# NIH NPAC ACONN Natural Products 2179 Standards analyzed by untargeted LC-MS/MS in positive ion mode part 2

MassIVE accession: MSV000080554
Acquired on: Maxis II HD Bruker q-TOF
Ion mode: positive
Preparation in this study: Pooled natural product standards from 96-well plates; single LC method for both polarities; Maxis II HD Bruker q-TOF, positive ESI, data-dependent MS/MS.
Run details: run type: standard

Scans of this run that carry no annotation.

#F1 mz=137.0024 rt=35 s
mz <- c(69.9891, 77.9868, 78.9938, 86.0031, 86.9924, 87.9923, 90.9489, 94.9878, 95.0092, 95.9986, 102.9529, 104.0142, 108.0108, 116.0050)
i <- c(8, 29, 11, 47, 64, 6, 6, 11, 100, 49, 10, 33, 10, 16)

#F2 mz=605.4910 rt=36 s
mz <- c(123.9903, 137.9245, 152.9475, 155.9352, 170.9578, 172.9549, 188.9653, 544.4916, 545.4879, 545.9863, 546.4910, 565.9600, 566.4882, 575.4921)
i <- c(7, 7, 47, 26, 100, 10, 9, 8, 84, 22, 6, 8, 11, 18)

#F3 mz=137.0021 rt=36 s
mz <- c(77.9876, 78.9856, 86.0035, 86.9915, 87.9963, 95.0086, 95.9977, 97.0017, 100.9845, 104.0137, 108.0180, 109.9936, 116.0095, 118.9475)
i <- c(33, 8, 32, 100, 9, 80, 48, 12, 8, 74, 8, 7, 9, 7)

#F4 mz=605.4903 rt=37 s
mz <- c(137.9230, 152.9468, 155.9343, 170.9576, 173.9440, 188.9709, 247.9303, 536.4802, 545.4910, 545.9949, 546.4908, 565.9645, 566.4851, 575.4939)
i <- c(11, 47, 24, 100, 10, 23, 8, 10, 97, 16, 12, 19, 18, 22)

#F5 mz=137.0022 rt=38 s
mz <- c(76.9968, 77.9871, 78.0145, 78.9913, 86.0027, 86.9932, 87.9215, 87.9954, 95.0095, 95.9982, 104.0142, 108.0125, 116.0026, 125.0121)
i <- c(9, 11, 7, 9, 36, 95, 7, 14, 100, 68, 67, 6, 17, 13)

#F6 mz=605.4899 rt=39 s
mz <- c(137.9241, 152.9462, 155.9351, 168.9602, 170.9573, 173.9464, 188.9677, 536.4825, 545.4898, 545.9941, 546.4885, 565.9668, 575.4926, 575.9922)
i <- c(13, 37, 14, 7, 100, 7, 18, 7, 82, 17, 12, 9, 17, 10)

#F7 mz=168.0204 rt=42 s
mz <- c(87.0177, 99.0139, 100.0009, 101.0066, 101.9979, 108.0162, 109.0068, 110.0111, 111.0033, 112.0133, 120.9786, 129.0166, 138.0201, 152.9669)
i <- c(15, 15, 97, 36, 94, 100, 81, 23, 22, 14, 15, 15, 57, 15)

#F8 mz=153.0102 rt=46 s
mz <- c(78.9948, 79.0205, 88.9985, 97.0078, 101.0148, 104.9962, 109.0094, 110.0187, 118.0147, 123.0088, 132.0136, 138.9989, 140.9829, 141.0172)
i <- c(35, 11, 9, 100, 16, 21, 15, 16, 9, 30, 13, 11, 15, 39)

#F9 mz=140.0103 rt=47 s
mz <- c(78.9962, 81.0210, 88.9937, 97.0075, 99.0030, 100.0024, 108.9747, 110.0109, 117.0099, 119.0054, 122.9663, 124.9651, 125.0009, 125.9717)
i <- c(29, 14, 13, 100, 64, 13, 17, 15, 23, 13, 10, 29, 27, 23)

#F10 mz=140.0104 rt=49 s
mz <- c(78.9816, 78.9939, 88.9930, 97.0071, 99.0039, 109.9753, 110.0093, 119.0142, 122.9653, 124.9652, 125.0011, 127.9716, 132.0061, 136.9286)
i <- c(12, 27, 10, 100, 51, 9, 29, 12, 8, 20, 20, 7, 11, 7)

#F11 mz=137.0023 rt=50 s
mz <- c(74.0124, 76.9979, 77.9868, 85.9227, 86.0029, 86.9938, 95.0089, 95.9818, 95.9982, 96.9955, 104.0129, 107.9886, 116.0052, 118.9303)
i <- c(6, 27, 30, 6, 38, 53, 100, 14, 25, 11, 34, 6, 25, 6)

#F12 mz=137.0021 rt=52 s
mz <- c(73.9731, 77.9884, 86.0042, 86.9481, 86.9923, 87.9282, 95.0096, 95.9992, 99.0065, 104.0142, 108.0119, 113.0197, 116.0061, 120.0068)
i <- c(4, 20, 31, 5, 26, 5, 100, 49, 10, 39, 5, 4, 10, 4)

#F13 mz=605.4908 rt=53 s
mz <- c(137.9222, 152.9480, 155.9327, 170.9580, 171.9592, 173.9443, 188.9672, 321.9323, 536.4840, 544.4921, 545.4883, 545.9985, 565.9628, 575.4883)
i <- c(16, 66, 12, 100, 9, 20, 32, 10, 12, 17, 94, 13, 9, 16)

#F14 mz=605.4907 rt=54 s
mz <- c(123.9894, 137.9231, 152.9480, 155.9338, 170.9580, 173.9452, 188.9695, 247.9361, 321.9286, 545.4893, 545.9874, 565.9634, 566.4898, 575.4925)
i <- c(6, 9, 31, 20, 100, 8, 9, 8, 8, 71, 18, 6, 11, 6)

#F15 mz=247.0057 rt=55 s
mz <- c(90.9021, 124.9997, 140.9955, 143.0126, 143.9830, 153.8947, 159.0074, 168.9167, 168.9902, 171.9039, 186.8909, 186.9295, 187.0033, 189.9130)
i <- c(20, 22, 16, 53, 51, 29, 100, 42, 50, 59, 10, 80, 77, 13)

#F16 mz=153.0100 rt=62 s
mz <- c(78.9964, 79.0179, 97.0073, 101.0145, 104.9954, 106.9726, 110.0204, 118.0196, 122.9705, 123.0083, 123.9736, 140.9769, 141.0048, 141.9875)
i <- c(68, 18, 100, 45, 27, 15, 66, 36, 15, 28, 19, 29, 22, 26)

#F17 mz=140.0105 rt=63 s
mz <- c(78.9945, 80.8929, 90.9774, 97.0062, 99.0036, 104.9589, 111.0067, 118.0171, 118.9980, 119.0140, 120.0257, 122.9873, 124.9632, 126.9808)
i <- c(49, 11, 8, 100, 20, 8, 9, 9, 9, 10, 9, 14, 13, 12)

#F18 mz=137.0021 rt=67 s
mz <- c(69.9866, 76.9974, 77.9871, 86.0028, 86.9931, 89.9996, 91.9860, 95.0092, 95.9972, 97.0035, 102.9532, 104.0130, 118.9480, 125.0103)
i <- c(4, 12, 28, 41, 51, 7, 8, 100, 35, 15, 8, 61, 4, 21)

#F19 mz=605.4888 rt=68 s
mz <- c(152.9469, 155.9339, 170.9574, 172.9552, 173.9457, 188.9671, 319.9322, 321.9315, 545.4875, 545.9913, 546.4981, 565.9686, 566.4942, 575.4895)
i <- c(47, 17, 100, 8, 11, 16, 8, 10, 80, 13, 9, 11, 12, 22)

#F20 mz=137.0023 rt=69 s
mz <- c(77.9879, 79.0404, 85.9995, 86.9919, 87.9309, 87.9964, 95.0095, 95.9983, 97.0066, 98.0067, 104.0125, 105.0145, 116.0068, 125.0118)
i <- c(50, 6, 20, 85, 12, 12, 58, 100, 7, 6, 44, 12, 38, 9)

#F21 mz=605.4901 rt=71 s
mz <- c(152.9473, 155.9344, 170.9568, 188.9673, 536.4832, 544.4916, 545.4874, 545.9924, 546.4969, 565.9763, 566.4890, 566.9832, 575.4922, 575.9868)
i <- c(62, 25, 100, 15, 13, 11, 94, 20, 22, 11, 14, 12, 23, 11)

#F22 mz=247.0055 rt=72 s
mz <- c(90.9039, 97.0086, 125.0014, 140.9954, 143.0136, 143.9832, 153.8944, 159.0081, 168.9191, 168.9914, 171.9058, 186.9283, 187.0018, 204.9409)
i <- c(15, 9, 19, 17, 50, 53, 43, 100, 25, 42, 50, 86, 78, 9)

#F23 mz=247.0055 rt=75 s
mz <- c(90.9027, 109.9766, 125.0012, 140.9966, 142.9737, 143.0111, 143.9841, 153.8938, 159.0065, 168.9171, 168.9917, 171.9028, 186.9277, 187.0022)
i <- c(15, 6, 22, 11, 6, 56, 30, 24, 100, 22, 22, 35, 57, 55)

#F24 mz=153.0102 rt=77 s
mz <- c(72.9357, 78.9954, 79.0183, 97.0081, 101.0145, 104.9590, 104.9900, 108.9880, 109.0107, 122.9676, 123.0112, 137.9267, 140.9823, 141.9897)
i <- c(13, 36, 12, 100, 15, 9, 8, 19, 21, 11, 32, 10, 9, 10)

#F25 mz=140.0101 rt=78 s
mz <- c(78.9915, 80.9906, 88.9909, 91.9884, 97.0076, 99.0016, 108.9910, 110.0052, 111.9652, 117.0138, 118.0168, 122.9695, 124.9600, 125.9665)
i <- c(16, 28, 21, 11, 100, 39, 13, 15, 7, 10, 7, 7, 9, 17)

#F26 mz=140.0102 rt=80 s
mz <- c(78.9926, 88.9898, 92.9770, 93.9778, 97.0065, 99.0029, 104.9746, 108.9654, 108.9885, 109.0097, 110.0098, 117.0130, 119.0124, 124.9661)
i <- c(21, 10, 11, 17, 100, 63, 8, 8, 32, 16, 11, 8, 13, 49)

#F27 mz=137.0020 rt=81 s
mz <- c(69.9845, 74.0131, 76.9986, 77.9868, 78.9942, 86.0041, 86.9921, 88.0070, 95.0093, 95.9979, 97.0046, 104.0130, 105.0124, 116.0074)
i <- c(5, 5, 13, 23, 7, 15, 36, 5, 100, 65, 13, 31, 3, 4)

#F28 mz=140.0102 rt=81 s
mz <- c(78.9940, 80.9920, 91.0000, 96.8533, 96.9713, 97.0054, 98.9872, 99.0019, 101.9936, 110.0112, 117.0104, 122.9691, 123.9731, 124.9650)
i <- c(48, 25, 48, 45, 35, 77, 32, 99, 32, 91, 33, 72, 35, 100)

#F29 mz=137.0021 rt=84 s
mz <- c(77.9862, 78.0670, 86.0017, 86.9929, 87.9969, 95.0096, 95.9983, 97.0031, 99.0014, 100.9889, 104.0145, 107.9877, 113.0180, 116.0065)
i <- c(21, 5, 19, 42, 6, 100, 61, 4, 4, 7, 35, 4, 4, 11)

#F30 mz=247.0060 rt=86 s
mz <- c(90.9022, 125.0002, 127.9863, 140.9954, 143.0108, 143.9851, 153.8947, 159.0068, 168.9186, 168.9920, 171.9042, 186.9275, 187.0005, 189.9165)
i <- c(12, 11, 10, 15, 25, 41, 22, 100, 23, 40, 34, 58, 39, 15)

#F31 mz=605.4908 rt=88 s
mz <- c(123.9908, 137.9216, 150.9525, 152.9478, 154.9482, 155.9350, 168.9621, 170.9576, 188.9669, 545.4875, 545.9934, 546.4925, 566.4857, 575.4935)
i <- c(11, 18, 10, 65, 9, 19, 9, 100, 17, 83, 25, 12, 15, 23)

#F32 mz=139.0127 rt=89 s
mz <- c(70.9573, 78.9808, 78.9957, 79.0214, 88.9908, 94.9730, 97.0065, 97.1125, 100.9935, 104.9594, 108.9897, 114.0004, 122.9679, 123.9748)
i <- c(9, 8, 29, 21, 7, 6, 100, 8, 9, 16, 17, 10, 9, 10)

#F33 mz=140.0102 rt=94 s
mz <- c(78.9940, 88.9934, 90.9949, 97.0073, 99.0024, 101.9891, 104.9611, 106.9517, 108.9704, 116.9975, 124.9603)
i <- c(38, 28, 19, 100, 66, 8, 9, 9, 9, 16, 15)

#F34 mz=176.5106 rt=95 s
mz <- c(76.9979, 77.9893, 86.0026, 86.9920, 95.0090, 95.9996, 104.0142, 107.0009, 116.0056, 117.0026, 118.0018, 125.0112, 137.0025, 146.0076)
i <- c(7, 5, 33, 14, 100, 13, 53, 5, 30, 3, 3, 13, 3, 13)

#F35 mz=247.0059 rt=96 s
mz <- c(90.9026, 109.9775, 125.0004, 140.9972, 143.0121, 143.9827, 153.8931, 159.0074, 168.9179, 168.9912, 171.9045, 186.9268, 187.0012, 189.9155)
i <- c(15, 9, 8, 11, 55, 27, 33, 100, 25, 26, 40, 48, 63, 17)

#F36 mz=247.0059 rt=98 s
mz <- c(90.9025, 125.0031, 126.9232, 140.9979, 141.0172, 143.0112, 143.9854, 153.8944, 159.0076, 168.9167, 168.9924, 171.9048, 186.9286, 187.0031)
i <- c(18, 10, 7, 8, 6, 40, 28, 17, 100, 22, 30, 26, 40, 47)

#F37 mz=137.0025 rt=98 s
mz <- c(77.9859, 78.9928, 86.0039, 86.9751, 86.9942, 95.0086, 95.9984, 96.9924, 99.0070, 101.9986, 104.0151, 106.9994, 116.0073, 125.0093)
i <- c(14, 8, 16, 8, 60, 64, 100, 11, 13, 7, 65, 12, 13, 6)

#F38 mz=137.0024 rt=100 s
mz <- c(72.9894, 77.9863, 80.9559, 86.0033, 86.9925, 87.9300, 95.0086, 95.9993, 97.0029, 98.9901, 104.0135, 107.9892, 116.0053, 125.0134)
i <- c(9, 18, 7, 35, 75, 7, 100, 30, 12, 5, 49, 6, 10, 4)

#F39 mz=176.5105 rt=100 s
mz <- c(76.9979, 77.9886, 86.0030, 86.9929, 95.0090, 96.0002, 104.0145, 105.0126, 107.0019, 116.0056, 118.0003, 125.0108, 137.0041, 146.0075)
i <- c(7, 4, 32, 10, 100, 16, 46, 4, 4, 27, 3, 16, 2, 14)

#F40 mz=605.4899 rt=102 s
mz <- c(152.9480, 155.9358, 170.9584, 172.9547, 173.9474, 188.9696, 256.9659, 339.9419, 489.4753, 536.4923, 545.4931, 545.9850, 546.4837, 575.4860)
i <- c(53, 15, 100, 11, 11, 16, 8, 11, 9, 11, 79, 9, 8, 21)

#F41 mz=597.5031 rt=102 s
mz <- c(95.0045, 156.9868, 172.9954, 173.9426, 353.0619, 442.9856, 498.4996, 507.5121, 508.0142, 519.4893, 528.4960, 528.9966, 529.4905, 537.4984)
i <- c(6, 7, 6, 5, 6, 6, 22, 6, 9, 41, 100, 31, 17, 18)

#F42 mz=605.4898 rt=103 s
mz <- c(137.9238, 152.9466, 155.9349, 170.9583, 173.9472, 188.9640, 247.9386, 321.9314, 536.4805, 545.4897, 545.9873, 565.9646, 566.4858, 575.4750)
i <- c(24, 53, 15, 100, 14, 12, 17, 12, 15, 74, 15, 11, 14, 16)

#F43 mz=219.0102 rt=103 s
mz <- c(91.0534, 92.0587, 97.0082, 99.0014, 122.9882, 125.9729, 140.9966, 143.9820, 145.9805, 158.9492, 159.0078, 160.0065, 200.9989, 219.0075)
i <- c(15, 9, 16, 15, 13, 17, 20, 63, 8, 14, 100, 8, 11, 8)

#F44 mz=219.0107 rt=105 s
mz <- c(79.0211, 92.9782, 97.0090, 101.9954, 110.9860, 122.9849, 133.9614, 140.9962, 143.9292, 143.9828, 158.9135, 158.9537, 159.0075, 219.0130)
i <- c(4, 4, 10, 4, 4, 5, 4, 17, 4, 50, 4, 9, 100, 6)

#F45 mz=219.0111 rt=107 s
mz <- c(97.0078, 122.9431, 125.9718, 140.9984, 143.9283, 143.9823, 145.9747, 158.9528, 159.0074, 160.0110, 168.9496, 176.9715, 200.9828, 219.0093)
i <- c(6, 5, 6, 10, 10, 20, 7, 11, 100, 6, 9, 6, 6, 17)

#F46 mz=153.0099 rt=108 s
mz <- c(78.9937, 79.0218, 88.9905, 90.9787, 97.0069, 101.0122, 104.9931, 109.0122, 110.0186, 118.0162, 123.0112, 140.9776, 141.0168, 142.9975)
i <- c(30, 12, 11, 17, 100, 25, 12, 40, 24, 24, 19, 28, 26, 14)

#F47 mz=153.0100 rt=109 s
mz <- c(78.9957, 79.0187, 97.0079, 101.0145, 104.9966, 108.9908, 109.0163, 110.0184, 118.0162, 123.0101, 139.0019, 140.9793, 141.0157, 141.9858)
i <- c(27, 6, 100, 14, 10, 12, 7, 7, 12, 22, 15, 22, 12, 10)

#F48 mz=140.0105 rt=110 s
mz <- c(76.9627, 78.9967, 90.9774, 95.9631, 97.0087, 99.0032, 101.9924, 106.9538, 110.0113, 117.0162, 118.9824, 124.9655, 125.9630, 135.0235)
i <- c(12, 39, 12, 11, 100, 87, 13, 11, 24, 13, 9, 31, 18, 12)

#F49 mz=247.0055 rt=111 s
mz <- c(108.9140, 125.0007, 140.9977, 143.0122, 143.9828, 153.8947, 159.0074, 168.9166, 168.9938, 171.9058, 171.9798, 186.9282, 187.0012, 189.9140)
i <- c(9, 14, 21, 29, 15, 17, 100, 20, 28, 42, 6, 65, 63, 9)

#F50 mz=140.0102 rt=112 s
mz <- c(78.9957, 79.0143, 80.9914, 88.9936, 92.9775, 92.9903, 94.9780, 97.0076, 98.0082, 99.0041, 105.9614, 124.9671, 125.9704, 132.9944)
i <- c(41, 7, 17, 16, 7, 17, 6, 100, 7, 83, 6, 44, 10, 7)

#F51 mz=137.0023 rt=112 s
mz <- c(76.9952, 77.9859, 78.0062, 86.0032, 86.9916, 87.9277, 87.9954, 95.0091, 95.9993, 97.0062, 104.0155, 106.0035, 108.0137, 116.0057)
i <- c(7, 24, 6, 39, 77, 7, 8, 100, 94, 8, 48, 6, 8, 21)

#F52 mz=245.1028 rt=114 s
mz <- c(81.0337, 83.0469, 85.0286, 99.0431, 101.0600, 109.0285, 139.0014, 141.0174, 157.0107, 159.0068, 166.9942, 185.0065, 227.0924, 234.2663)
i <- c(35, 100, 23, 22, 44, 29, 29, 68, 53, 32, 93, 63, 32, 34)

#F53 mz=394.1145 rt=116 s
mz <- c(98.9730, 110.9787, 120.0785, 140.9833, 161.0148, 189.0088, 219.0198, 237.0276, 255.0472, 261.0292, 272.0730, 279.0377, 313.0847, 394.1142)
i <- c(49, 26, 33, 23, 31, 36, 57, 68, 27, 29, 22, 100, 78, 51)

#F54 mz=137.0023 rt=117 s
mz <- c(76.9955, 77.9865, 86.0046, 86.9930, 95.0088, 95.9984, 97.0065, 98.0043, 100.9841, 102.9616, 104.0144, 116.0059, 116.9950, 125.0073)
i <- c(5, 26, 22, 68, 100, 67, 12, 9, 4, 3, 46, 30, 3, 8)

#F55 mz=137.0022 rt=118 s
mz <- c(76.9948, 77.9880, 80.0130, 85.9662, 86.0033, 86.9929, 87.9266, 90.9489, 95.0096, 95.9984, 97.0033, 103.9899, 104.0149, 116.0046)
i <- c(6, 40, 7, 8, 37, 64, 6, 7, 100, 56, 20, 5, 63, 12)

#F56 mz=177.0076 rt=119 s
mz <- c(76.9989, 86.0036, 86.9931, 87.9980, 95.0090, 96.0064, 97.0047, 104.0140, 105.0123, 116.0053, 117.0033, 117.9992, 125.0111, 159.0076)
i <- c(5, 35, 13, 10, 100, 25, 7, 56, 15, 30, 15, 7, 9, 4)

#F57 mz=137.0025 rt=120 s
mz <- c(76.9997, 77.9886, 86.0019, 86.9934, 87.9957, 90.0032, 95.0085, 95.9978, 104.0140, 108.9934, 116.0050, 116.9914, 120.9682, 125.0107)
i <- c(5, 18, 34, 100, 14, 5, 85, 92, 65, 5, 27, 7, 7, 12)

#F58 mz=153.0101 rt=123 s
mz <- c(78.9948, 79.0196, 88.9948, 90.9786, 97.0078, 101.0150, 104.9954, 106.9759, 108.9889, 110.0166, 118.0180, 123.0075, 141.0176, 141.9876)
i <- c(44, 16, 14, 15, 100, 35, 45, 15, 14, 26, 23, 48, 34, 14)

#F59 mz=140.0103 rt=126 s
mz <- c(78.9959, 80.9858, 88.9912, 96.9924, 97.0075, 98.0001, 99.0038, 104.9587, 108.9946, 110.0081, 111.9955, 122.9712, 124.9651, 125.9718)
i <- c(22, 6, 6, 10, 24, 12, 100, 6, 15, 7, 9, 16, 47, 11)

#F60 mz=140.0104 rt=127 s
mz <- c(78.9964, 80.9764, 80.9918, 88.0209, 88.9920, 97.0072, 99.0040, 104.9581, 106.9578, 115.0200, 122.9664, 124.9584, 125.0026, 125.9713)
i <- c(58, 9, 24, 7, 25, 100, 69, 9, 8, 7, 7, 10, 14, 14)

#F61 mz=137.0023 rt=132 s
mz <- c(72.9370, 74.0126, 76.9956, 77.9871, 86.0022, 86.9921, 87.9254, 95.0094, 95.9985, 97.0072, 99.0026, 104.0150, 116.0048, 125.0123)
i <- c(3, 3, 8, 36, 25, 86, 4, 100, 68, 7, 5, 38, 18, 7)

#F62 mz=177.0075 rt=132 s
mz <- c(76.9978, 86.0029, 86.9940, 95.0089, 96.0059, 97.0035, 104.0145, 105.0113, 116.0052, 117.0028, 118.0019, 125.0109, 146.0076, 147.0064)
i <- c(7, 28, 13, 100, 39, 9, 35, 9, 19, 14, 15, 8, 7, 7)

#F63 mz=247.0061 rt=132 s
mz <- c(125.0010, 126.9240, 140.9966, 143.0124, 143.9842, 153.8940, 159.0075, 168.9165, 168.9914, 171.9034, 186.9278, 187.0023, 189.9157, 204.9397)
i <- c(29, 15, 20, 44, 34, 33, 100, 27, 48, 48, 59, 50, 19, 14)

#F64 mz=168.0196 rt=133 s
mz <- c(78.0129, 90.9953, 100.0006, 101.0041, 101.9979, 102.9988, 108.0173, 109.0048, 110.0093, 120.9792, 138.0181, 138.9910, 139.9930, 155.0256)
i <- c(10, 9, 63, 35, 51, 9, 100, 29, 15, 9, 29, 11, 8, 9)

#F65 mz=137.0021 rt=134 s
mz <- c(77.9881, 79.0196, 86.0033, 86.9923, 87.9829, 88.0009, 89.9989, 95.0092, 95.9989, 102.9548, 104.0148, 109.9876, 116.0061, 125.0125)
i <- c(27, 6, 38, 83, 5, 7, 6, 100, 71, 7, 44, 6, 15, 5)

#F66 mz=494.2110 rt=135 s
mz <- c(88.0381, 113.0619, 128.0701, 130.0859, 144.0813, 172.1011, 188.1167, 194.0798, 209.0890, 299.1599, 321.1425, 322.1463, 355.1962, 494.2125)
i <- c(4, 4, 7, 5, 4, 5, 6, 11, 4, 8, 61, 7, 6, 100)

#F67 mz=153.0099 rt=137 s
mz <- c(74.9310, 78.9970, 83.9748, 88.9907, 97.0075, 101.0137, 104.9954, 108.9907, 118.0168, 123.0094, 124.9866, 140.9794, 141.0186, 141.9869)
i <- c(11, 14, 11, 12, 100, 18, 13, 12, 19, 27, 12, 39, 11, 23)

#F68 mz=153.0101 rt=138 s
mz <- c(74.9285, 78.9923, 88.9890, 90.9789, 97.0072, 101.0160, 104.9958, 109.0109, 110.0188, 118.0170, 123.0070, 140.9794, 141.0159, 141.9822)
i <- c(14, 33, 12, 12, 100, 39, 12, 15, 22, 15, 26, 29, 34, 9)

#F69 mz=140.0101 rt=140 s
mz <- c(78.9959, 80.9886, 84.0069, 97.0082, 99.0059, 101.9903, 103.9965, 104.0165, 106.9541, 106.9924, 109.0124, 119.0143, 123.9770, 124.9646)
i <- c(65, 20, 25, 77, 100, 21, 21, 24, 21, 63, 26, 25, 32, 50)

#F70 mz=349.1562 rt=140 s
mz <- c(86.0964, 88.0471, 165.0600, 191.0946, 220.0966, 234.1119, 235.1233, 261.0447, 263.1166, 264.1215, 289.0090, 301.3530, 331.1197, 349.1567)
i <- c(3, 4, 4, 3, 4, 4, 4, 3, 100, 7, 4, 5, 6, 62)

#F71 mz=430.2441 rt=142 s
mz <- c(95.0598, 102.0922, 109.0766, 115.0371, 123.1180, 159.0634, 165.0540, 175.0780, 182.0945, 183.0965, 216.0000, 216.1250, 217.1366, 357.2192)
i <- c(11, 12, 100, 29, 16, 21, 19, 10, 67, 11, 9, 64, 13, 95)

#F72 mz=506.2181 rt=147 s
mz <- c(87.0423, 160.0757, 184.0766, 185.0802, 270.1145, 316.1321, 342.1504, 360.1590, 361.1647, 446.1977, 447.2025, 488.2088, 489.2133, 506.2179)
i <- c(13, 7, 38, 6, 10, 6, 12, 28, 6, 95, 45, 100, 44, 17)

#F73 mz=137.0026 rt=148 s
mz <- c(76.9977, 77.9864, 86.0031, 86.9927, 87.9270, 95.0094, 95.9978, 97.0036, 104.0159, 105.0028, 108.0108, 116.0053, 116.9975, 125.0137)
i <- c(11, 24, 39, 79, 7, 100, 67, 7, 32, 5, 8, 12, 9, 5)

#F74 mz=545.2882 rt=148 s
mz <- c(87.0424, 89.0597, 119.0675, 125.0717, 173.0939, 190.0678, 217.0770, 259.1049, 265.1581, 267.1207, 310.2094, 317.1317, 491.0879, 545.2903)
i <- c(3, 4, 1, 2, 1, 2, 2, 2, 2, 2, 1, 1, 1, 100)

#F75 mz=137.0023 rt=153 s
mz <- c(77.9867, 78.9928, 86.0014, 86.9933, 87.9974, 95.0084, 95.9985, 97.0000, 102.9463, 104.0141, 105.0134, 116.0056, 118.9483, 120.9629)
i <- c(14, 5, 15, 100, 8, 64, 71, 12, 5, 44, 5, 24, 6, 8)

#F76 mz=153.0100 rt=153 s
mz <- c(78.9928, 97.0083, 101.0147, 104.9940, 106.9565, 108.9918, 109.1186, 110.0192, 118.0137, 122.9695, 123.0087, 137.9256, 140.0009, 141.0169)
i <- c(23, 100, 16, 24, 10, 15, 15, 19, 11, 22, 28, 11, 13, 50)

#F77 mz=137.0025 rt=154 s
mz <- c(71.0063, 74.0035, 76.9930, 77.9883, 83.9348, 86.0028, 86.9928, 87.9968, 95.0081, 95.9986, 97.0037, 102.9532, 104.0154, 116.0047)
i <- c(7, 8, 6, 52, 6, 13, 88, 6, 64, 100, 9, 6, 34, 6)

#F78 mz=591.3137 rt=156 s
mz <- c(187.1488, 227.1404, 245.1508, 246.1566, 271.1279, 289.1408, 307.1517, 308.1555)
i <- c(3, 11, 34, 4, 5, 10, 100, 17)

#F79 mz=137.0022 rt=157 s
mz <- c(76.9967, 86.0030, 86.9925, 87.9286, 87.9942, 91.0985, 95.0104, 95.9993, 97.0096, 102.9519, 104.0131, 116.0066, 118.9908, 125.0102)
i <- c(7, 38, 62, 6, 13, 7, 81, 100, 19, 7, 22, 21, 7, 8)

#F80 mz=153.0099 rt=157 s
mz <- c(72.9359, 75.0252, 78.9976, 79.0228, 90.9469, 97.0067, 101.0180, 104.9952, 115.0146, 122.9668, 123.0068, 132.0058, 139.0059, 141.0192)
i <- c(12, 13, 24, 13, 23, 100, 13, 32, 15, 16, 29, 12, 16, 40)

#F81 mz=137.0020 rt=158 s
mz <- c(76.9978, 77.9881, 78.9967, 86.0034, 86.9923, 87.9947, 95.0093, 95.9985, 97.0016, 102.9524, 104.0144, 106.9986, 116.0063, 125.0110)
i <- c(9, 30, 8, 39, 79, 10, 100, 68, 7, 12, 39, 8, 28, 14)

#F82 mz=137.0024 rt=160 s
mz <- c(77.9860, 78.9916, 86.0039, 86.9927, 87.9967, 89.9811, 95.0088, 95.9986, 97.9943, 102.0013, 104.0139, 116.0049, 118.9944, 125.0114)
i <- c(25, 7, 29, 61, 9, 4, 100, 71, 4, 4, 30, 12, 4, 5)

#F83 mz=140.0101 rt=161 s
mz <- c(80.9892, 93.9857, 97.0064, 99.0027, 106.9565, 110.0133, 116.9999, 117.0132, 122.9716, 123.9760, 124.9635, 124.9836, 125.0005, 125.9712)
i <- c(20, 29, 32, 100, 28, 18, 12, 26, 13, 28, 35, 14, 19, 21)

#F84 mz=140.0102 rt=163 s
mz <- c(77.0181, 78.9802, 80.9940, 88.9873, 97.0069, 99.0033, 106.9544, 107.9470, 110.9976, 117.0137, 124.9657, 125.9673)
i <- c(7, 21, 46, 12, 73, 100, 5, 6, 12, 12, 27, 14)

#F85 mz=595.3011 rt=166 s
mz <- c(165.0555, 177.0661, 226.1656, 322.1428, 370.1790, 388.1902, 457.2435, 475.2638, 517.2719, 535.2845, 536.2819, 553.2912, 554.2915, 595.3031)
i <- c(6, 4, 3, 5, 4, 7, 8, 9, 4, 16, 6, 25, 7, 100)

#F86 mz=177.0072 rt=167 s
mz <- c(76.9964, 86.0031, 86.9976, 91.0546, 95.0087, 96.0066, 97.0048, 104.0143, 105.0126, 116.0055, 117.0051, 125.0110, 126.0089, 147.0055)
i <- c(8, 44, 27, 9, 100, 38, 15, 55, 11, 25, 20, 14, 11, 9)

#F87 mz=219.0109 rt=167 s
mz <- c(91.0525, 95.0116, 97.0098, 99.0043, 120.9804, 122.9862, 140.9967, 143.9293, 143.9839, 145.9800, 159.0076, 174.9483, 201.0010, 219.0098)
i <- c(14, 8, 6, 6, 7, 5, 17, 6, 38, 12, 100, 5, 10, 9)

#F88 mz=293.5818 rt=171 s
mz <- c(79.0211, 91.0533, 119.0490, 121.0268, 147.0441, 165.0506, 193.0483, 194.0163, 205.0502, 211.0594, 212.0230, 223.0621, 247.0968, 287.0318)
i <- c(26, 33, 29, 34, 100, 16, 50, 32, 21, 33, 30, 18, 19, 17)

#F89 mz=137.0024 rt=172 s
mz <- c(77.9885, 78.9913, 86.0007, 86.9922, 87.9295, 95.0080, 95.9983, 100.1363, 102.9522, 104.0149, 107.9890, 108.0100, 116.0053, 125.0094)
i <- c(26, 5, 34, 96, 7, 72, 100, 5, 10, 67, 5, 9, 32, 6)

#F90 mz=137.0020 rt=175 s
mz <- c(77.9889, 86.0037, 86.9929, 95.0083, 95.9983, 100.9838, 102.9467, 104.0121, 108.0089, 108.9952, 116.0050, 116.9945, 118.9898, 125.0086)
i <- c(24, 26, 50, 100, 97, 9, 5, 34, 9, 7, 28, 7, 6, 11)

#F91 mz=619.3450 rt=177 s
mz <- c(165.0578, 187.1453, 227.1423, 245.1512, 253.1203, 259.1667, 271.1301, 272.1324, 289.1424, 290.1445, 303.1554, 321.1679, 322.1721, 323.1681)
i <- c(8, 5, 9, 25, 3, 46, 25, 4, 53, 7, 3, 100, 19, 3)
